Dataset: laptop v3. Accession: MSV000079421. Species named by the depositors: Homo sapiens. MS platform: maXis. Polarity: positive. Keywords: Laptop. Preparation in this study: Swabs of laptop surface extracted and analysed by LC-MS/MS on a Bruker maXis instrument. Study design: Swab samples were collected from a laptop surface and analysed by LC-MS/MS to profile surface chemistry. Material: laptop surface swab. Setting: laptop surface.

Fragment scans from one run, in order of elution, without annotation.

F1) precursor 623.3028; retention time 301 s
95.0816 [4], 121.1062 [4], 123.0419 [3], 125.0967 [3], 151.0773 [3], 171.0989 [8], 189.1075 [3], 195.1005 [4], 209.0771 [18], 210.0853 [4], 211.0924 [12], 212.0959 [5], 217.1221 [4], 227.1632 [5], 337.2272 [6], 353.2008 [4], 423.1881 [4], 425.2072 [3], 435.1974 [21], 436.1949 [4], 437.2142 [29], 438.2166 [7], 453.2042 [6], 577.2733 [3], 603.3615 [4], 620.3828 [5], 621.3652 [10], 623.3010 [100]

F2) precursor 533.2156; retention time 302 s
107.0467 [66], 121.0616 [58], 133.0612 [60], 151.0749 [57], 163.0762 [57], 165.0565 [89], 165.0769 [52], 167.0703 [91], 168.0708 [52], 177.0542 [68], 187.0767 [54], 189.0501 [66], 191.0685 [61], 192.0827 [80], 193.0882 [62], 205.1165 [57], 207.1215 [61], 209.0816 [55], 235.1096 [56], 295.1328 [94], 296.1385 [67], 323.1256 [58], 337.1436 [63], 338.1438 [67], 345.2045 [52], 531.2918 [81], 531.3554 [100], 533.2193 [55]

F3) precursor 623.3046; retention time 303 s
107.0831 [18], 123.0813 [21], 153.1252 [16], 177.0875 [15], 195.0893 [12], 209.0808 [32], 219.0732 [12], 223.1043 [12], 227.1311 [17], 228.1372 [23], 321.1283 [12], 347.1577 [13], 351.2166 [16], 381.2242 [16], 383.1994 [14], 402.2350 [12], 409.2206 [12], 435.1989 [41], 436.2075 [19], 437.2142 [35], 455.2159 [14], 547.3820 [15], 603.3256 [15], 620.3017 [18], 620.3746 [21], 621.3096 [19], 621.3650 [25], 623.3043 [100]

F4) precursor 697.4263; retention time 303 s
135.1180 [10], 169.1031 [6], 173.0932 [7], 179.1018 [7], 189.1266 [6], 195.1022 [9], 205.1254 [6], 207.0981 [6], 280.1474 [6], 305.2048 [6], 319.1998 [8], 335.2280 [7], 361.2038 [6], 369.2310 [5], 371.2279 [5], 384.2054 [6], 468.2469 [7], 493.2813 [5], 496.3129 [7], 509.3182 [22], 510.3177 [10], 637.4238 [6], 679.4186 [6], 680.4219 [7], 694.4155 [6], 695.3003 [7], 695.4119 [13], 697.4239 [100]

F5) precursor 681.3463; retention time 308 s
135.0775 [6], 153.0873 [6], 161.1310 [6], 173.0946 [6], 192.0999 [5], 211.0933 [13], 227.1268 [9], 267.1232 [21], 268.1212 [7], 283.1546 [6], 359.2120 [6], 363.2252 [6], 365.1220 [6], 365.2290 [6], 423.3147 [5], 429.2475 [6], 437.2153 [13], 438.2075 [7], 463.2725 [5], 492.2327 [7], 493.2426 [34], 493.2928 [8], 494.2443 [12], 618.3954 [5], 679.3379 [11], 679.3919 [16], 679.4261 [19], 681.3454 [100]

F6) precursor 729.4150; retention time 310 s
105.0696 [16], 125.0957 [17], 173.1351 [19], 179.1042 [18], 181.0469 [17], 227.1369 [26], 249.1442 [17], 263.2056 [17], 306.1905 [17], 309.1646 [15], 402.2266 [19], 403.2496 [16], 408.2375 [16], 409.2243 [27], 417.2266 [18], 419.2350 [23], 425.2268 [15], 433.2585 [17], 451.2259 [16], 456.2123 [19], 527.3028 [18], 541.3160 [19], 542.3080 [15], 711.4173 [15], 714.4146 [15], 727.3863 [35], 727.4152 [23], 729.4141 [100]

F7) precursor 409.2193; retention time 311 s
53.9458 [9], 109.0655 [10], 117.0687 [9], 119.0875 [17], 153.0439 [8], 161.1032 [17], 161.1282 [9], 165.0597 [9], 165.0802 [8], 175.1635 [8], 176.1465 [11], 177.1135 [8], 177.1562 [9], 179.0644 [8], 194.0766 [10], 195.1097 [8], 215.1010 [8], 223.0997 [10], 235.0702 [10], 241.1736 [9], 265.1416 [9], 281.1501 [8], 315.1692 [10], 333.2148 [10], 336.1382 [9], 342.1477 [8], 343.2410 [8], 409.2169 [100]

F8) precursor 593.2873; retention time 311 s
129.0711 [38], 183.0813 [69], 193.0596 [41], 194.0707 [50], 196.0842 [57], 197.0947 [41], 210.0684 [40], 211.0751 [94], 212.0808 [45], 220.0854 [38], 223.0728 [80], 224.0812 [41], 225.0983 [43], 227.1347 [40], 237.0927 [52], 239.0690 [100], 240.0762 [38], 247.0793 [41], 249.0868 [69], 250.0875 [38], 265.0873 [41], 293.1159 [56], 294.1201 [40], 296.1338 [38], 311.1266 [97], 575.2810 [38], 591.3099 [70], 591.3464 [69]

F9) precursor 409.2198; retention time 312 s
115.0626 [13], 119.0882 [15], 127.8819 [13], 132.0828 [13], 135.1168 [15], 162.0487 [13], 174.0704 [14], 177.1271 [14], 180.1094 [14], 184.0724 [12], 194.1460 [15], 201.0813 [15], 205.0769 [13], 209.0918 [12], 210.1946 [12], 213.0440 [13], 216.1435 [13], 231.1476 [13], 249.0910 [15], 257.0465 [14], 265.0812 [12], 289.1667 [12], 371.2909 [17], 390.0840 [14], 399.1300 [15], 407.2364 [22], 407.2680 [13], 409.2251 [100]

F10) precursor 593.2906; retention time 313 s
109.0996 [50], 129.0682 [42], 133.1018 [48], 135.1192 [55], 137.0597 [48], 159.1160 [40], 211.0783 [91], 223.0774 [76], 224.0778 [60], 227.0655 [42], 227.1253 [45], 236.0775 [52], 239.0717 [41], 239.0917 [43], 240.0747 [42], 264.1509 [51], 265.0904 [46], 267.1038 [44], 293.2014 [40], 321.1710 [56], 323.1821 [43], 347.1797 [42], 403.2100 [39], 574.3331 [41], 575.2937 [86], 590.3303 [53], 591.3265 [100], 591.3630 [96]

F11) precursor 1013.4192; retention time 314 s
93.0706 [23], 105.0728 [19], 107.0922 [15], 143.0856 [20], 181.0993 [14], 184.0779 [14], 187.1311 [14], 191.1101 [18], 213.1260 [19], 227.1275 [15], 247.1445 [17], 391.2230 [17], 427.1984 [14], 451.2522 [14], 479.2915 [18], 509.3239 [15], 525.2938 [15], 535.3216 [23], 593.2649 [14], 628.3419 [14], 686.4633 [16], 773.3229 [18], 893.3673 [38], 944.4904 [16], 953.3957 [31], 954.4016 [14], 1009.5012 [14], 1013.4197 [100]

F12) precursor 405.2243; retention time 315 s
122.0359 [13], 125.0589 [9], 129.0765 [8], 141.8277 [11], 145.0983 [9], 147.0857 [12], 154.0839 [10], 161.0932 [9], 163.0832 [11], 164.8708 [9], 187.0777 [9], 188.1199 [9], 213.0905 [11], 224.2016 [9], 246.1870 [8], 251.1353 [9], 254.1253 [8], 257.1841 [9], 265.1635 [9], 268.0859 [11], 291.1246 [9], 293.2151 [9], 331.1874 [8], 341.2032 [8], 359.2096 [9], 361.1948 [9], 388.2365 [8], 405.2227 [100]
